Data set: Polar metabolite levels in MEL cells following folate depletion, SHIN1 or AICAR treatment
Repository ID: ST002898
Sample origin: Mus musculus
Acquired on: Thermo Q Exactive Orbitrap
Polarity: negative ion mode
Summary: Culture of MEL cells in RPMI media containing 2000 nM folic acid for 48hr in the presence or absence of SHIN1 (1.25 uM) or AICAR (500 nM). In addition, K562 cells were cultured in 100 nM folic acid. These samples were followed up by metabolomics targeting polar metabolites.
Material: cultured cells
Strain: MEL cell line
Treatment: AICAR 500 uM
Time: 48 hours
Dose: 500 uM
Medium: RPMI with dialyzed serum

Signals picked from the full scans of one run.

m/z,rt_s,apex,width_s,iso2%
368.383,1074,2.5e6,21,-
526.827,1074,2.4e6,17,-
348.387,1074,2.3e6,20,-
96.988,1074,2.1e6,31,-
229.935,1074,2.0e6,27,-
844.725,1074,1.8e6,17,-
80.012,1074,1.7e6,21,-
246.942,1074,1.2e6,26,-
162.960,1076,6.1e7,28,1
484.850,1076,1.4e6,21,-
693.764,1079,1.6e6,14,-
726.749,1079,1.6e6,13,-
779.733,1079,1.2e6,13,-
746.745,1079,1.2e6,13,-
673.768,1080,1.9e6,14,-
567.801,1080,1.5e6,13,-
408.854,1081,7.6e6,14,-
375.869,1081,5.4e6,13,-
562.799,1081,2.5e6,14,8
840.703,1081,2.0e6,14,11
640.780,1081,1.9e6,13,-
620.785,1081,1.8e6,14,-
587.797,1081,1.4e6,14,-
946.667,1081,1.3e6,11,9
355.872,1083,5.3e6,14,-
342.883,1083,2.0e6,14,-
734.736,1083,1.6e6,13,7
628.772,1084,3.3e6,14,8
416.841,1086,1.3e7,13,5
456.834,1086,5.9e6,14,8
522.805,1086,3.7e6,16,-
310.877,1087,1.3e7,14,6
350.870,1087,1.2e7,14,6
363.859,1087,2.5e6,9,-
644.745,1087,1.8e6,10,13
383.856,1087,1.5e6,11,-
244.905,1089,1.9e7,17,7
538.779,1089,2.2e6,11,15
424.828,1089,1.8e6,9,-
284.898,1089,1.7e6,17,-
578.773,1089,1.3e6,10,-
432.815,1090,6.2e6,11,12
472.808,1090,2.9e6,10,14
204.913,1091,2.6e7,17,7
366.844,1091,6.0e6,11,12
178.934,1091,4.2e6,17,8
326.851,1093,8.2e6,13,13
448.789,1093,3.6e6,10,20
488.782,1093,2.0e6,10,23
554.754,1093,1.5e6,10,24
138.941,1096,1.2e7,19,-
260.879,1096,1.2e7,14,14
182.931,1096,4.8e6,19,7
382.818,1096,3.7e6,11,21
156.952,1096,2.5e6,19,-
200.942,1096,2.0e6,22,-
220.887,1097,1.9e7,19,14
342.825,1097,5.7e6,13,19
398.792,1097,2.4e6,13,26
464.763,1097,2.3e6,11,27
480.737,1099,1.4e6,14,35
276.853,1100,6.7e6,16,22
320.843,1100,1.3e6,17,21
116.959,1101,2.2e7,28,8
160.949,1101,7.3e6,28,-
72.970,1101,5.1e6,14,-
154.915,1101,4.6e6,20,15
358.799,1101,3.4e6,16,26
414.766,1101,1.3e6,14,34
236.861,1103,1.1e7,19,21
95.986,1104,2.4e6,17,-
292.827,1104,2.3e6,16,-
139.975,1104,1.9e6,25,-
336.817,1104,1.5e6,16,35
374.773,1104,1.2e6,16,35
72.970,1106,4.7e6,6,-
198.905,1106,3.8e6,20,15
72.970,1110,4.4e6,10,-
94.980,1116,2.8e6,15,-
94.980,1134,2.9e6,29,-
94.980,1137,2.4e6,9,-
94.980,1175,2.7e6,7,-
94.980,1187,2.6e6,9,-
94.980,1208,2.6e6,14,-
94.981,1217,2.3e6,14,-
135.030,1233,1.3e6,8,-
94.980,1239,2.5e6,9,-
94.981,1254,1.8e6,11,-
